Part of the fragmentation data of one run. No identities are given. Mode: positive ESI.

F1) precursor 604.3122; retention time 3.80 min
{137.0971 (319), 207.1358 (98), 219.1015 (114), 235.1344 (691), 247.0966 (186), 249.1096 (89), 249.1500 (115), 265.1037 (533), 266.1172 (181), 465.2336 (105), 483.2386 (275), 484.2483 (93), 501.2460 (999), 502.2552 (321)}

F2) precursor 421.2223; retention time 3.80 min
{109.0999 (444), 137.0943 (181), 178.0595 (262), 191.0688 (789), 231.1034 (281), 233.1176 (568), 249.1127 (580), 251.1280 (999), 315.1612 (243), 333.1684 (395), 343.1554 (557), 385.2040 (636), 403.2084 (495), 421.2243 (225)}

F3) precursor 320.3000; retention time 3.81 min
{84.9562 (86), 138.0545 (86), 165.9844 (88), 180.9874 (80), 184.9847 (54), 189.0814 (64), 197.0508 (59), 200.0039 (177), 236.1257 (63), 240.1268 (45), 242.2839 (999), 243.2866 (145)}

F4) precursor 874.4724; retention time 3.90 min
{196.1086 (198), 224.1072 (126), 233.1600 (468), 261.1502 (178), 331.1313 (128), 339.1182 (200), 408.0284 (158), 411.2206 (223), 411.2655 (182), 429.2293 (999), 430.2517 (149), 516.2863 (142), 533.1534 (129), 620.2120 (130)}

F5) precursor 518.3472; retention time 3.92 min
{109.1013 (474), 127.1116 (132), 131.0863 (123), 133.0619 (100), 145.0664 (103), 149.0599 (126), 173.0975 (249), 173.1330 (123), 191.0706 (123), 205.1227 (576), 233.1557 (149), 313.2154 (130), 331.2270 (999), 332.2437 (119)}

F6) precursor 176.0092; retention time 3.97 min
{77.9879 (190), 86.0048 (708), 86.9924 (100), 95.0111 (999), 96.0010 (374), 103.0849 (72), 104.0206 (185), 105.0149 (104), 116.0042 (682), 136.9962 (78), 146.1780 (108)}

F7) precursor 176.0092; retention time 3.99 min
{79.0234 (31), 84.0110 (54), 86.0035 (389), 86.9947 (136), 95.0088 (999), 95.9992 (34), 97.0008 (44), 104.0146 (145), 116.0052 (115), 117.9990 (53), 118.9494 (30), 119.9185 (21), 125.0114 (133), 126.0178 (40)}

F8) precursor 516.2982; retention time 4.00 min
{139.1204 (93), 189.0930 (125), 203.0743 (123), 207.0646 (90), 211.1008 (86), 217.1195 (88), 231.0961 (149), 245.1139 (104), 263.1302 (446), 265.1481 (87), 266.1399 (248), 280.1549 (999), 281.1587 (150), 516.3056 (154)}

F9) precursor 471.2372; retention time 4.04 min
{151.0770 (22), 206.0560 (137), 207.0620 (46), 221.0049 (23), 221.0797 (999), 222.0820 (183), 223.0834 (22), 233.0794 (110), 234.0843 (31), 235.0979 (262), 236.0965 (43), 261.1147 (20), 289.1405 (132), 471.2357 (637)}

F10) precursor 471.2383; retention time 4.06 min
{205.0471 (23), 206.0568 (100), 207.0661 (10), 221.0804 (999), 222.0837 (131), 233.0796 (183), 234.0802 (27), 235.0957 (42), 247.0973 (34), 289.1435 (184), 471.2365 (535)}

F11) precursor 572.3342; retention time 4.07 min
{70.0652 (85), 112.0868 (37), 149.0231 (117), 175.0707 (24), 218.1337 (29), 245.1162 (90), 246.1458 (23), 263.1255 (110), 288.1214 (165), 305.1484 (71), 322.1753 (999), 323.1781 (146), 336.1924 (20), 572.3325 (349)}

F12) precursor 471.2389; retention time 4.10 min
{165.0937 (12), 205.0493 (27), 206.0564 (94), 207.0612 (14), 221.0805 (999), 222.0830 (97), 233.0809 (241), 234.0836 (28), 247.0958 (19), 289.1436 (277), 290.1473 (30), 329.1604 (11), 471.2390 (546)}

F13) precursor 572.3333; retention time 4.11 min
{70.0667 (155), 112.0866 (94), 137.0580 (166), 175.0815 (93), 179.0316 (92), 219.0656 (69), 287.1383 (121), 288.1185 (169), 315.0831 (94), 322.1761 (999), 339.2286 (69), 390.1637 (87), 421.0969 (94), 572.3340 (177)}

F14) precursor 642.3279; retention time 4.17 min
{137.0972 (121), 139.1115 (60), 235.1331 (249), 237.1486 (158), 263.1261 (88), 291.1195 (51), 315.0868 (49), 389.1616 (106), 413.1930 (73), 589.2828 (45), 607.2948 (347), 608.2938 (76), 625.3051 (999), 626.3074 (242)}

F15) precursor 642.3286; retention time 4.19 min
{89.0626 (99), 219.1031 (87), 235.1319 (220), 251.1592 (94), 261.1122 (85), 291.1283 (156), 329.0097 (125), 357.1379 (138), 393.1505 (102), 418.0169 (106), 607.2936 (728), 608.2964 (104), 625.3031 (999), 626.3101 (502)}

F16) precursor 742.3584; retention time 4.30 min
{271.1324 (56), 408.1792 (242), 409.1898 (37), 446.2091 (57), 460.2141 (144), 461.2144 (45), 463.2054 (50), 464.2082 (103), 478.2232 (611), 479.2277 (258), 492.2037 (70), 506.2198 (999), 507.2226 (277), 742.3606 (960)}

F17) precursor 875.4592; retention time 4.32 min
{139.1117 (36), 151.0385 (44), 155.0337 (153), 193.0852 (47), 197.0822 (72), 211.0969 (999), 212.1003 (101), 237.1489 (143), 238.1545 (40), 401.2319 (39), 429.2289 (910), 430.2331 (289), 447.2408 (484), 448.2454 (99)}

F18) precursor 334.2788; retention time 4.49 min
{79.0183 (269), 79.1049 (15), 80.0236 (27), 121.0651 (18), 144.1323 (25), 239.2315 (24), 256.2628 (999), 256.9497 (13), 257.2725 (109)}

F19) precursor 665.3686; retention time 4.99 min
{139.1079 (65), 237.1500 (175), 315.1188 (75), 373.1628 (63), 401.2264 (135), 429.2249 (999), 430.2240 (172), 479.2370 (128), 483.2669 (170), 619.3667 (66), 629.3350 (66), 647.3502 (789), 648.3490 (239), 665.3625 (150)}

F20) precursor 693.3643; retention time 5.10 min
{139.1101 (74), 177.0908 (112), 223.0929 (57), 237.1473 (102), 247.1337 (185), 345.1702 (78), 373.1640 (187), 439.2139 (127), 443.2069 (254), 457.2220 (999), 458.2251 (213), 675.3511 (174), 676.3583 (91), 693.3615 (345)}

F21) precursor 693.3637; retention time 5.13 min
{167.1052 (58), 177.0901 (64), 237.1477 (115), 247.1323 (262), 345.1721 (80), 359.1844 (47), 373.1640 (163), 387.1812 (54), 439.2156 (80), 443.2030 (134), 457.2212 (999), 458.2255 (185), 675.3493 (195), 693.3608 (374)}

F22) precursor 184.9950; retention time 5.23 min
{78.0122 (109), 93.9562 (119), 111.9687 (130), 133.9945 (262), 136.9164 (113), 139.9196 (96), 153.9569 (999), 154.9328 (170), 154.9932 (101), 155.9527 (133), 155.9841 (101), 156.9400 (100), 163.9558 (174), 166.9413 (158)}

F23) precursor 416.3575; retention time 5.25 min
{79.0201 (999), 83.0837 (90), 93.0693 (98), 95.0844 (155), 97.1016 (155), 121.1063 (64), 135.1167 (74), 139.1110 (62), 153.1254 (73), 268.2643 (76), 303.3048 (210), 321.3113 (181), 338.3401 (882), 339.3476 (83)}

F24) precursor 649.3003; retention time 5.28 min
{348.1063 (59), 353.1408 (47), 359.1230 (73), 362.1131 (97), 377.1334 (336), 378.1261 (53), 381.1324 (101), 395.1484 (740), 396.1489 (145), 413.1593 (931), 414.1612 (357), 449.1953 (122), 467.2151 (77), 649.3013 (999)}

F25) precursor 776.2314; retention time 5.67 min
{149.0440 (228), 167.0541 (223), 223.0611 (365), 225.0423 (682), 281.0506 (221), 285.0093 (357), 299.0601 (999), 300.0634 (286), 355.0703 (839), 356.0676 (318), 359.0251 (550), 371.0984 (453), 429.0872 (328), 445.1202 (251)}

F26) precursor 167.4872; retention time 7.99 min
{78.0126 (247), 90.0045 (169), 91.9858 (238), 94.9875 (175), 99.9979 (670), 101.0049 (494), 101.9968 (999), 102.9685 (452), 108.0146 (345), 109.0048 (657), 110.0019 (454), 120.9800 (591), 138.0189 (220), 138.9837 (311)}

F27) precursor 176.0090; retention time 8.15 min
{72.9899 (37), 76.9955 (127), 77.9669 (60), 79.0199 (67), 82.9710 (45), 86.0026 (249), 86.0282 (37), 86.9991 (73), 95.0089 (999), 95.9994 (112), 104.0141 (371), 116.0051 (291), 125.0099 (64), 146.0057 (285)}

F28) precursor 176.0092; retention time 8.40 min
{72.9890 (43), 79.0193 (34), 86.0031 (359), 86.9929 (47), 87.9891 (59), 95.0089 (999), 95.0742 (41), 96.0084 (36), 104.0135 (279), 116.0090 (159), 116.9915 (47), 118.9992 (48), 120.9625 (27), 146.0051 (25)}

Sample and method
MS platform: Maxis II HD Bruker q-TOF
Study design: A spectral library of natural product standards from the NIH NGC collection, analysed by untargeted LC-MS/MS in positive ionization mode. Each run is a pooled well of pure compounds from a 96-well plate, so there are no experimental groups to compare.
Run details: run type: standard; material: N-[1-(4-methoxy-6-oxopyran-2-yl)-2-methylbutyl]acetamide
Data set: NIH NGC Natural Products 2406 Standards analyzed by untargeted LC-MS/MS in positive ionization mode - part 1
